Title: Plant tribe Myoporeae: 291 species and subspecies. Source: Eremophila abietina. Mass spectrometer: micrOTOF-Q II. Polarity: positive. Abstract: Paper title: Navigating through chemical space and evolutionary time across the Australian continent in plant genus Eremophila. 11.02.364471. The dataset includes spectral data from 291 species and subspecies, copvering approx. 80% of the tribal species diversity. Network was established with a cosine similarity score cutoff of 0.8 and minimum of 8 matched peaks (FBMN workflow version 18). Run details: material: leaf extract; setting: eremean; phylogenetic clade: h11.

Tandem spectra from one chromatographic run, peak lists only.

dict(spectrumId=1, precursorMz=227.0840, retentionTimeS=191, msms=[
    (121.0646, 100),
    (149.0593, 41),
    (93.0681, 25),
    (91.0542, 24),
    (77.0379, 23),
    (103.0528, 13),
    (81.0677, 11),
    (105.0687, 10),
    (122.0681, 9),
    (159.0468, 8),
    (131.0461, 7),
    (79.0551, 7),
    (107.0486, 5),
    (81.0348, 4),
    (133.0611, 4),
    (150.0626, 4),
    (177.0518, 4),
    (161.0517, 3)
])

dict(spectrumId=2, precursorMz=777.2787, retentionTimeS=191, msms=[
    (227.0914, 100),
    (209.0814, 60),
    (228.0958, 12),
    (210.0839, 9),
    (149.0597, 6),
    (177.0538, 6),
    (229.1003, 5),
    (163.0593, 4),
    (191.0666, 4),
    (181.0888, 3),
    (371.1337, 3),
    (211.0911, 3),
    (325.1143, 2)
])

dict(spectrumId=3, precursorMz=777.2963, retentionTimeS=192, msms=[
    (227.0916, 100),
    (209.0795, 66),
    (228.0941, 12),
    (210.0844, 6),
    (177.0548, 5),
    (191.0725, 5),
    (181.0869, 5),
    (229.1068, 4),
    (149.0603, 3),
    (325.1118, 3)
])

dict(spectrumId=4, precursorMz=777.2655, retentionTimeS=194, msms=[
    (227.0908, 100),
    (209.0799, 66),
    (228.0947, 11),
    (210.0857, 8),
    (149.0608, 7),
    (181.0867, 6),
    (177.0536, 4),
    (229.1065, 3),
    (211.0932, 3),
    (191.0672, 3),
    (325.1160, 3)
])

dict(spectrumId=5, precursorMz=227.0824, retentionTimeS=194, msms=[
    (121.0643, 100),
    (149.0600, 51),
    (91.0540, 31),
    (93.0722, 26),
    (103.0525, 20),
    (77.0374, 14),
    (81.0694, 11),
    (79.0526, 11),
    (122.0651, 11),
    (131.0475, 11),
    (105.0697, 8),
    (159.0430, 7),
    (107.0463, 5),
    (133.0638, 5),
    (81.0347, 5),
    (119.0546, 4),
    (92.0549, 4),
    (94.0711, 4)
])

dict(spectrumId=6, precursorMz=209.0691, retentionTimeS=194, msms=[
    (121.0645, 100),
    (93.0702, 39),
    (149.0620, 34),
    (91.0547, 29),
    (103.0552, 23),
    (77.0370, 20),
    (79.0553, 11),
    (122.0687, 10),
    (81.0694, 9),
    (81.0313, 6),
    (131.0508, 6),
    (92.0609, 5),
    (177.0535, 5),
    (95.0488, 4),
    (135.0786, 4),
    (105.0663, 4),
    (139.0506, 4),
    (94.0736, 4)
])

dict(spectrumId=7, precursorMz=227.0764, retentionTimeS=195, msms=[
    (121.0650, 100),
    (149.0588, 49),
    (93.0700, 37),
    (91.0556, 27),
    (77.0381, 21),
    (103.0538, 18),
    (81.0709, 13),
    (131.0488, 11),
    (122.0663, 9),
    (79.0564, 8),
    (107.0489, 7),
    (159.0400, 6),
    (119.0444, 6),
    (105.0688, 5),
    (150.0656, 5),
    (105.0403, 4),
    (81.0329, 4),
    (104.0572, 3)
])

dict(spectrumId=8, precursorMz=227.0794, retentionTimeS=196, msms=[
    (121.0650, 100),
    (93.0696, 51),
    (149.0595, 49),
    (103.0530, 27),
    (91.0547, 26),
    (107.0474, 12),
    (81.0709, 11),
    (105.0710, 11),
    (131.0499, 11),
    (159.0404, 10),
    (77.0385, 10),
    (150.0631, 9),
    (79.0554, 8),
    (133.0637, 5),
    (135.0842, 5),
    (81.0314, 4),
    (122.0687, 4),
    (71.0110, 4)
])

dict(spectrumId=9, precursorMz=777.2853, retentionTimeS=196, msms=[
    (227.0908, 100),
    (209.0811, 68),
    (228.0916, 13),
    (210.0816, 10),
    (177.0568, 5),
    (149.0569, 5),
    (181.0866, 5),
    (191.0691, 4),
    (229.1023, 4),
    (325.1096, 3),
    (163.0574, 3),
    (211.0897, 2),
    (371.1340, 2)
])

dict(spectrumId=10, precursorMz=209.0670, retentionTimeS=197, msms=[
    (121.0651, 100),
    (149.0589, 65),
    (103.0548, 50),
    (93.0698, 46),
    (91.0534, 43),
    (77.0397, 38),
    (81.0681, 23),
    (79.0539, 19),
    (81.0329, 12),
    (159.0447, 12),
    (131.0472, 11),
    (105.0681, 7),
    (119.0504, 7),
    (122.0694, 6),
    (92.0564, 6),
    (150.0652, 6),
    (71.0110, 5),
    (177.0526, 5)
])

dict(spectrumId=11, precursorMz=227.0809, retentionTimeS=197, msms=[
    (121.0639, 100),
    (149.0601, 39),
    (93.0699, 36),
    (91.0545, 28),
    (103.0547, 18),
    (79.0535, 15),
    (77.0382, 14),
    (81.0686, 11),
    (131.0477, 7),
    (150.0645, 6),
    (105.0691, 6),
    (94.0734, 6),
    (177.0506, 6),
    (122.0680, 5),
    (81.0349, 5),
    (107.0461, 4),
    (109.0640, 4),
    (71.0104, 4)
])

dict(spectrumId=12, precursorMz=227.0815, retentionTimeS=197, msms=[
    (121.0640, 100),
    (149.0600, 39),
    (93.0695, 38),
    (91.0544, 25),
    (77.0381, 21),
    (103.0546, 14),
    (131.0482, 13),
    (81.0720, 12),
    (107.0467, 9),
    (122.0731, 7),
    (159.0456, 7),
    (81.0359, 6),
    (105.0685, 6),
    (71.0174, 4),
    (79.0503, 4),
    (119.0454, 4),
    (177.0529, 4),
    (111.0473, 3)
])

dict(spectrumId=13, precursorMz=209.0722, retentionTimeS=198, msms=[
    (121.0651, 100),
    (93.0704, 52),
    (91.0538, 48),
    (149.0599, 46),
    (103.0535, 44),
    (77.0381, 33),
    (79.0559, 20),
    (81.0696, 15),
    (131.0499, 14),
    (122.0669, 11),
    (120.0546, 10),
    (105.0707, 9),
    (150.0641, 8),
    (159.0410, 7),
    (81.0323, 6),
    (99.0532, 6),
    (95.0718, 6),
    (78.0428, 6)
])

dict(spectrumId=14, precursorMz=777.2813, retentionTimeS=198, msms=[
    (227.0899, 100),
    (209.0817, 59),
    (228.0944, 13),
    (210.0843, 8),
    (181.0878, 6),
    (149.0612, 6),
    (177.0559, 5),
    (229.1021, 5),
    (191.0680, 4),
    (211.0911, 3),
    (325.1052, 2)
])

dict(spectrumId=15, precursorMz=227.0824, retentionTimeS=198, msms=[
    (121.0641, 100),
    (149.0592, 49),
    (93.0688, 40),
    (91.0555, 27),
    (77.0393, 25),
    (103.0520, 20),
    (81.0697, 16),
    (131.0470, 11),
    (79.0529, 10),
    (122.0699, 9),
    (107.0526, 8),
    (81.0326, 7),
    (177.0555, 6),
    (105.0670, 6),
    (109.0632, 5),
    (159.0442, 5),
    (150.0621, 5),
    (119.0529, 5)
])

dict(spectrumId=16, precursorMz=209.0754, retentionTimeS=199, msms=[
    (121.0640, 100),
    (93.0686, 48),
    (103.0527, 33),
    (77.0379, 27),
    (91.0546, 26),
    (149.0614, 24),
    (131.0469, 14),
    (81.0703, 11),
    (79.0537, 8),
    (81.0334, 8),
    (95.0479, 8),
    (71.0129, 7),
    (150.0685, 6),
    (92.0545, 6),
    (105.0669, 5),
    (107.0519, 5),
    (122.0663, 4),
    (105.0443, 4)
])

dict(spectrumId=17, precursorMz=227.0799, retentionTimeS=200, msms=[
    (121.0648, 100),
    (93.0692, 47),
    (149.0588, 45),
    (91.0561, 33),
    (77.0389, 24),
    (103.0537, 19),
    (81.0711, 11),
    (131.0481, 10),
    (107.0481, 8),
    (79.0550, 7),
    (150.0643, 5),
    (94.0719, 5),
    (159.0434, 4),
    (120.0505, 4),
    (177.0562, 4),
    (105.0665, 4),
    (81.0338, 4),
    (122.0672, 4)
])

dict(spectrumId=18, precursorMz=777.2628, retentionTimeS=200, msms=[
    (227.0911, 100),
    (209.0800, 76),
    (228.0943, 11),
    (210.0826, 7),
    (177.0534, 7),
    (181.0842, 5),
    (149.0583, 5),
    (191.0708, 4),
    (325.1133, 3),
    (211.0938, 3),
    (163.0592, 3),
    (229.1014, 2),
    (389.1403, 2)
])

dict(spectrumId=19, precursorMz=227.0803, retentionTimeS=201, msms=[
    (121.0654, 100),
    (149.0595, 49),
    (93.0696, 41),
    (91.0540, 27),
    (103.0546, 17),
    (77.0396, 16),
    (81.0704, 15),
    (159.0438, 12),
    (131.0513, 9),
    (79.0557, 9),
    (122.0705, 6),
    (105.0689, 6),
    (150.0625, 6),
    (132.0526, 5),
    (119.0467, 4),
    (81.0327, 4),
    (163.9379, 3),
    (135.0742, 3)
])

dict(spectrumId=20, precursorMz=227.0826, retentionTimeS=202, msms=[
    (121.0651, 100),
    (149.0597, 45),
    (93.0702, 39),
    (91.0538, 23),
    (77.0381, 19),
    (103.0531, 18),
    (81.0679, 17),
    (122.0692, 16),
    (105.0696, 12),
    (131.0499, 12),
    (79.0557, 8),
    (94.0731, 6),
    (119.0494, 6),
    (177.0486, 5),
    (107.0484, 5),
    (159.0453, 5),
    (95.0515, 5),
    (150.0614, 4)
])

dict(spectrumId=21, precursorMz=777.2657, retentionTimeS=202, msms=[
    (227.0914, 100),
    (209.0811, 63),
    (228.0934, 11),
    (210.0841, 7),
    (177.0531, 6),
    (181.0865, 5),
    (229.1032, 5),
    (149.0582, 5),
    (191.0695, 4),
    (325.1139, 3),
    (163.0599, 2),
    (211.0966, 2),
    (371.1378, 2)
])

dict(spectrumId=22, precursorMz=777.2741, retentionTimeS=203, msms=[
    (227.0902, 100),
    (209.0805, 65),
    (228.0953, 10),
    (210.0848, 9),
    (149.0603, 7),
    (181.0837, 5),
    (177.0537, 4),
    (229.1047, 4),
    (371.1274, 3),
    (325.1123, 3),
    (163.0616, 2),
    (191.0671, 2),
    (211.0963, 2)
])

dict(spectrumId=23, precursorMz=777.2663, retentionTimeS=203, msms=[
    (227.0909, 100),
    (209.0807, 73),
    (228.0971, 10),
    (210.0821, 9),
    (177.0533, 6),
    (181.0854, 5),
    (149.0600, 5),
    (191.0713, 4),
    (211.0913, 3)
])

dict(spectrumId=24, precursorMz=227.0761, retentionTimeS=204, msms=[
    (121.0642, 100),
    (149.0588, 49),
    (93.0695, 42),
    (91.0546, 29),
    (131.0497, 15),
    (77.0372, 15),
    (103.0527, 14),
    (81.0676, 12),
    (122.0678, 8),
    (105.0695, 8),
    (79.0554, 5),
    (159.0380, 5),
    (150.0618, 5),
    (177.0563, 4),
    (107.0495, 3),
    (104.0551, 3),
    (81.0337, 3),
    (80.0551, 3)
])

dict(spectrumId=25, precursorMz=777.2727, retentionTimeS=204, msms=[
    (227.0918, 100),
    (209.0805, 63),
    (228.0924, 11),
    (210.0862, 7),
    (177.0539, 6),
    (149.0595, 6),
    (191.0695, 4),
    (181.0866, 3),
    (229.0987, 3),
    (163.0587, 3),
    (325.1107, 2)
])

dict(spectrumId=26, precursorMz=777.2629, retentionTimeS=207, msms=[
    (227.0917, 100),
    (209.0810, 70),
    (228.0948, 14),
    (210.0847, 8),
    (177.0528, 7),
    (149.0573, 6),
    (181.0848, 5),
    (191.0696, 4),
    (229.1020, 3),
    (163.0589, 2),
    (371.1287, 2)
])

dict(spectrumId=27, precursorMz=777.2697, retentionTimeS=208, msms=[
    (227.0911, 100),
    (209.0808, 62),
    (228.0939, 11),
    (210.0838, 6),
    (149.0615, 6),
    (177.0536, 5),
    (181.0860, 5),
    (191.0686, 4),
    (371.1323, 2),
    (229.1033, 2)
])

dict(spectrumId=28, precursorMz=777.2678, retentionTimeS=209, msms=[
    (227.0915, 100),
    (209.0812, 70),
    (228.0950, 11),
    (210.0842, 7),
    (191.0689, 5),
    (149.0575, 5),
    (181.0855, 5),
    (177.0541, 3),
    (163.0589, 3),
    (229.1023, 3),
    (371.1380, 3),
    (325.1210, 2),
    (211.0979, 2)
])

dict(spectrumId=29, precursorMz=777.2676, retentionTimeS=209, msms=[
    (227.0917, 100),
    (209.0801, 72),
    (228.0947, 12),
    (210.0838, 9),
    (177.0538, 8),
    (149.0605, 5),
    (181.0863, 4),
    (191.0699, 4),
    (163.0583, 3),
    (371.1276, 3),
    (325.1113, 2)
])

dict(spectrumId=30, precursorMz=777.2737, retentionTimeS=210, msms=[
    (227.0914, 100),
    (209.0802, 70),
    (228.0947, 13),
    (210.0870, 7),
    (181.0846, 6),
    (177.0543, 4),
    (149.0602, 4),
    (191.0675, 3),
    (325.1119, 3),
    (229.1031, 2),
    (371.1346, 2)
])

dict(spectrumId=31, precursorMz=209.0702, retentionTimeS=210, msms=[
    (121.0639, 100),
    (91.0543, 44),
    (149.0620, 43),
    (93.0696, 38),
    (103.0544, 37),
    (77.0392, 34),
    (79.0543, 17),
    (122.0678, 17),
    (81.0709, 14),
    (105.0709, 8),
    (150.0591, 8),
    (94.0758, 7),
    (92.0548, 7),
    (131.0493, 7),
    (81.0383, 6),
    (105.0417, 5),
    (104.0597, 5),
    (159.0408, 4)
])

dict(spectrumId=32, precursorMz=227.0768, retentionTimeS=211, msms=[
    (121.0642, 100),
    (93.0695, 39),
    (149.0597, 36),
    (91.0554, 21),
    (103.0531, 13),
    (77.0378, 13),
    (81.0699, 12),
    (131.0501, 8),
    (122.0674, 8),
    (79.0530, 6),
    (95.0476, 5),
    (105.0712, 5),
    (150.0620, 5),
    (177.0543, 5),
    (159.0419, 4),
    (107.0490, 4),
    (81.0320, 3),
    (94.0728, 3)
])

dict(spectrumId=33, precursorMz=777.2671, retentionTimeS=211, msms=[
    (227.0913, 100),
    (209.0810, 72),
    (228.0952, 14),
    (210.0839, 7),
    (149.0586, 7),
    (177.0558, 6),
    (181.0841, 5),
    (191.0708, 4),
    (163.0609, 4),
    (325.1089, 2)
])

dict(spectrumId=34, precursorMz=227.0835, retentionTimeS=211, msms=[
    (121.0635, 100),
    (149.0590, 37),
    (93.0702, 30),
    (91.0551, 24),
    (103.0535, 16),
    (77.0393, 15),
    (122.0675, 10),
    (131.0479, 9),
    (81.0710, 7),
    (79.0538, 7),
    (107.0509, 5),
    (81.0325, 4),
    (119.0452, 4),
    (159.0450, 3),
    (95.0549, 3),
    (150.0641, 3),
    (94.0723, 3),
    (105.0702, 3)
])

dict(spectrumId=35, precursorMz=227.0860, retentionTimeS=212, msms=[
    (121.0645, 100),
    (149.0606, 42),
    (93.0704, 33),
    (91.0530, 30),
    (77.0375, 19),
    (131.0481, 14),
    (103.0534, 13),
    (79.0546, 11),
    (81.0704, 10),
    (81.0321, 6),
    (122.0696, 6),
    (177.0560, 6),
    (150.0599, 6),
    (107.0480, 6),
    (105.0735, 4),
    (94.0730, 4),
    (119.0502, 4),
    (158.0349, 3)
])

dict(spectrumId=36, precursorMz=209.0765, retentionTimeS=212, msms=[
    (121.0653, 100),
    (93.0697, 47),
    (91.0547, 46),
    (77.0379, 41),
    (149.0610, 30),
    (103.0531, 29),
    (131.0462, 17),
    (122.0669, 12),
    (81.0322, 9),
    (79.0546, 9),
    (105.0694, 6),
    (105.0472, 6),
    (95.0487, 5),
    (81.0699, 4),
    (107.0464, 4),
    (109.0600, 4),
    (80.0550, 4),
    (150.0640, 3)
])

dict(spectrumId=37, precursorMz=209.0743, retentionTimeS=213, msms=[
    (121.0651, 100),
    (91.0543, 59),
    (93.0702, 52),
    (149.0587, 47),
    (77.0393, 31),
    (103.0540, 28),
    (79.0540, 15),
    (81.0696, 14),
    (122.0631, 12),
    (131.0484, 11),
    (107.0486, 7),
    (105.0697, 6),
    (119.0469, 6),
    (150.0604, 6),
    (159.0433, 6),
    (94.0726, 6),
    (78.0529, 5),
    (95.0502, 5)
])

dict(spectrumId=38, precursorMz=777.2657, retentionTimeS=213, msms=[
    (227.0919, 100),
    (209.0806, 70),
    (228.0944, 13),
    (210.0841, 8),
    (181.0845, 6),
    (177.0542, 6),
    (149.0607, 5),
    (191.0698, 3),
    (229.1001, 2)
])

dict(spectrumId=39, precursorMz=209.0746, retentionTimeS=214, msms=[
    (121.0650, 100),
    (93.0695, 59),
    (77.0386, 46),
    (149.0587, 40),
    (91.0534, 40),
    (103.0540, 39),
    (79.0530, 14),
    (131.0503, 12),
    (81.0337, 11),
    (122.0686, 10),
    (81.0692, 9),
    (105.0692, 9),
    (78.0422, 8),
    (132.0668, 6),
    (159.0452, 5),
    (104.0532, 5),
    (94.0743, 5),
    (107.0576, 5)
])

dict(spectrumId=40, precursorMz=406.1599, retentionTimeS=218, msms=[
    (149.0603, 100),
    (209.0806, 88),
    (177.0555, 77),
    (191.0732, 24),
    (227.0920, 20),
    (181.0838, 20),
    (159.0430, 15),
    (121.0667, 12),
    (150.0583, 10),
    (210.0870, 9),
    (178.0604, 8),
    (211.0975, 5),
    (105.0673, 4),
    (97.0291, 4),
    (147.0389, 4),
    (193.0888, 4),
    (131.0481, 3),
    (163.0859, 3)
])

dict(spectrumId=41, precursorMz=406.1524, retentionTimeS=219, msms=[
    (149.0590, 100),
    (209.0812, 65),
    (177.0537, 62),
    (191.0715, 21),
    (181.0856, 18),
    (227.0907, 16),
    (121.0677, 15),
    (210.0821, 13),
    (150.0645, 10),
    (159.0451, 10),
    (178.0617, 8),
    (79.0539, 6),
    (105.0676, 6),
    (179.0715, 5),
    (107.0448, 3),
    (145.0562, 3),
    (192.0737, 3),
    (127.0385, 3)
])

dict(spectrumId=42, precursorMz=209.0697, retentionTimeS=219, msms=[
    (121.0647, 100),
    (93.0697, 53),
    (149.0593, 47),
    (91.0546, 43),
    (103.0534, 32),
    (77.0377, 27),
    (81.0709, 13),
    (79.0554, 10),
    (131.0495, 10),
    (107.0461, 7),
    (159.0426, 7),
    (119.0491, 6),
    (94.0720, 6),
    (122.0701, 6),
    (105.0464, 6),
    (150.0610, 6),
    (95.0461, 5),
    (81.0326, 4)
])

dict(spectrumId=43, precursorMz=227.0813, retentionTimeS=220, msms=[
    (121.0640, 100),
    (149.0599, 45),
    (93.0700, 42),
    (91.0548, 22),
    (77.0385, 18),
    (103.0540, 16),
    (81.0697, 11),
    (131.0506, 10),
    (79.0537, 9),
    (122.0681, 6),
    (81.0345, 5),
    (177.0544, 5),
    (159.0414, 5),
    (105.0712, 5),
    (107.0510, 4),
    (150.0626, 4),
    (133.0623, 4),
    (94.0740, 3)
])

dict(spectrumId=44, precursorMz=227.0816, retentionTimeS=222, msms=[
    (121.0642, 100),
    (149.0601, 41),
    (93.0702, 34),
    (91.0548, 23),
    (77.0377, 16),
    (103.0532, 14),
    (131.0473, 14),
    (81.0699, 9),
    (122.0687, 7),
    (107.0497, 7),
    (159.0424, 6),
    (79.0532, 6),
    (105.0671, 6),
    (81.0336, 6),
    (150.0627, 5),
    (177.0537, 4),
    (92.0557, 3),
    (119.0486, 3)
])

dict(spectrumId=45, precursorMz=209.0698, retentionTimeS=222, msms=[
    (121.0636, 100),
    (93.0702, 47),
    (91.0548, 38),
    (149.0601, 34),
    (77.0378, 32),
    (103.0541, 22),
    (79.0532, 12),
    (81.0702, 11),
    (122.0651, 10),
    (150.0623, 9),
    (131.0516, 7),
    (135.0806, 6),
    (81.0341, 6),
    (92.0556, 5),
    (105.0688, 4),
    (95.0478, 4),
    (159.0479, 4),
    (105.0469, 4)
])

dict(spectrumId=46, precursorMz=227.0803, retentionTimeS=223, msms=[
    (121.0647, 100),
    (149.0594, 44),
    (93.0698, 33),
    (91.0543, 26),
    (77.0383, 24),
    (103.0540, 16),
    (81.0699, 10),
    (131.0504, 10),
    (122.0674, 8),
    (79.0533, 6),
    (159.0440, 6),
    (107.0488, 5),
    (105.0668, 5),
    (177.0569, 5),
    (81.0335, 4),
    (71.0106, 3),
    (150.0618, 3),
    (94.0713, 3)
])

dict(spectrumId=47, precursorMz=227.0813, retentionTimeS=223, msms=[
    (121.0647, 100),
    (149.0599, 38),
    (93.0705, 37),
    (91.0549, 26),
    (77.0382, 19),
    (103.0541, 18),
    (81.0707, 10),
    (131.0491, 10),
    (122.0684, 9),
    (81.0328, 8),
    (79.0535, 7),
    (159.0406, 5),
    (105.0681, 4),
    (177.0564, 4),
    (107.0483, 4),
    (95.0500, 3),
    (119.0474, 3),
    (150.0622, 3)
])

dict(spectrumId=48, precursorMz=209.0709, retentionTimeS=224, msms=[
    (121.0651, 100),
    (93.0708, 45),
    (149.0606, 43),
    (77.0371, 36),
    (91.0559, 35),
    (103.0540, 29),
    (131.0489, 18),
    (81.0702, 11),
    (79.0547, 10),
    (122.0671, 10),
    (81.0332, 9),
    (105.0427, 8),
    (105.0679, 7),
    (159.0420, 5),
    (94.0748, 4),
    (92.0580, 4),
    (107.0478, 4),
    (93.1068, 3)
])

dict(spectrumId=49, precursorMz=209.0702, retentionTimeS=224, msms=[
    (121.0645, 100),
    (93.0702, 40),
    (91.0542, 37),
    (149.0592, 35),
    (77.0389, 27),
    (103.0536, 19),
    (131.0485, 13),
    (81.0701, 9),
    (79.0533, 8),
    (122.0689, 8),
    (105.0706, 7),
    (92.0575, 5),
    (109.0623, 4),
    (159.0413, 4),
    (71.0123, 4),
    (104.0576, 4),
    (132.0502, 4),
    (107.0489, 3)
])

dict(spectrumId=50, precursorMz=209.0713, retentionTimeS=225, msms=[
    (121.0645, 100),
    (91.0545, 49),
    (93.0703, 40),
    (149.0604, 37),
    (77.0374, 30),
    (103.0541, 24),
    (131.0472, 12),
    (79.0549, 10),
    (81.0345, 7),
    (122.0664, 7),
    (159.0454, 5),
    (81.0701, 5),
    (71.0110, 5),
    (92.0556, 4),
    (105.0483, 4),
    (107.0440, 4),
    (150.0613, 4),
    (94.0714, 4)
])

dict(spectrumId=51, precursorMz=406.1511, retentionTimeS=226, msms=[
    (149.0596, 100),
    (209.0800, 92),
    (177.0537, 65),
    (191.0667, 28),
    (227.0913, 22),
    (181.0868, 21),
    (150.0620, 15),
    (121.0663, 14),
    (159.0435, 11),
    (178.0587, 10),
    (210.0840, 10),
    (127.0386, 5),
    (179.0690, 5),
    (228.0911, 5),
    (85.0259, 4),
    (79.0561, 4),
    (91.0503, 4),
    (163.0715, 4)
])

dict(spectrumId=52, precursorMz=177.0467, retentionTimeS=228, msms=[
    (77.0374, 100),
    (91.0553, 84),
    (93.0708, 66),
    (121.0639, 38),
    (103.0534, 25),
    (149.0629, 20),
    (95.0461, 15),
    (105.0688, 12),
    (131.0476, 12),
    (79.0549, 11),
    (65.0378, 10),
    (105.0444, 9),
    (107.0471, 8),
    (80.0566, 8),
    (81.0324, 7),
    (134.0364, 7),
    (159.0659, 7),
    (92.0595, 6)
])

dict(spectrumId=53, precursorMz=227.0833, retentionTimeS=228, msms=[
    (121.0644, 100),
    (149.0604, 44),
    (93.0702, 35),
    (91.0546, 26),
    (103.0545, 17),
    (77.0389, 15),
    (131.0493, 10),
    (122.0686, 9),
    (81.0681, 7),
    (177.0550, 6),
    (159.0433, 6),
    (79.0536, 6),
    (105.0718, 5),
    (105.0457, 4),
    (107.0485, 3),
    (95.0519, 3),
    (71.0139, 3),
    (150.0612, 3)
])

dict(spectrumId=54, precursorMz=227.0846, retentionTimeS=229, msms=[
    (121.0650, 100),
    (149.0600, 54),
    (93.0694, 39),
    (91.0540, 33),
    (77.0382, 24),
    (103.0553, 18),
    (131.0489, 14),
    (81.0685, 11),
    (79.0541, 9),
    (105.0697, 7),
    (122.0700, 6),
    (81.0332, 5),
    (95.0497, 5),
    (177.0523, 5),
    (159.0456, 4),
    (107.0516, 4),
    (150.0621, 4),
    (119.0498, 4)
])

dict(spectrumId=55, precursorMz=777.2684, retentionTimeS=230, msms=[
    (227.0914, 100),
    (209.0806, 71),
    (228.0949, 11),
    (210.0847, 7),
    (177.0550, 5),
    (149.0597, 5),
    (181.0859, 4),
    (191.0698, 4)
])

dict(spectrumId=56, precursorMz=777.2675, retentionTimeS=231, msms=[
    (227.0914, 100),
    (209.0808, 68),
    (228.0952, 11),
    (210.0841, 7),
    (149.0599, 5),
    (177.0542, 5),
    (181.0858, 4),
    (191.0698, 3)
])

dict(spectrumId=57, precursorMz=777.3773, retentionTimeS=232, msms=[
    (227.0914, 100),
    (209.0809, 66),
    (228.0943, 10),
    (210.0839, 7),
    (149.0601, 5),
    (177.0547, 5),
    (181.0849, 4),
    (191.0695, 3)
])

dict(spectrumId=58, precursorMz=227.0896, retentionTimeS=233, msms=[
    (121.0647, 100),
    (149.0586, 43),
    (93.0705, 31),
    (91.0556, 20),
    (77.0381, 17),
    (103.0541, 13),
    (122.0678, 11),
    (81.0692, 10),
    (131.0490, 9),
    (79.0537, 7),
    (159.0450, 6),
    (105.0685, 5),
    (150.0611, 4),
    (81.0323, 4),
    (119.0478, 4),
    (107.0462, 3),
    (177.0565, 3),
    (94.0726, 2)
])

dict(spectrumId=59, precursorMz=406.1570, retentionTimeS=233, msms=[
    (149.0606, 100),
    (209.0810, 83),
    (177.0540, 66),
    (227.0892, 28),
    (191.0711, 25),
    (181.0847, 24),
    (150.0624, 15),
    (121.0634, 14),
    (178.0578, 13),
    (210.0889, 7),
    (159.0465, 6),
    (163.0737, 4),
    (192.0706, 3),
    (81.0706, 3),
    (179.0684, 3),
    (131.0478, 3),
    (85.0307, 3),
    (132.0704, 3)
])

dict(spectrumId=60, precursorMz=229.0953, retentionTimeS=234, msms=[
    (121.0649, 100),
    (149.0604, 36),
    (93.0708, 33),
    (91.0547, 29),
    (81.0693, 18),
    (122.0671, 18),
    (103.0550, 17),
    (131.0511, 11),
    (150.0621, 11),
    (79.0546, 10),
    (81.0331, 9),
    (105.0729, 9),
    (77.0378, 8),
    (94.0733, 8),
    (133.0598, 7),
    (92.0611, 7),
    (104.0572, 7),
    (107.0513, 6)
])
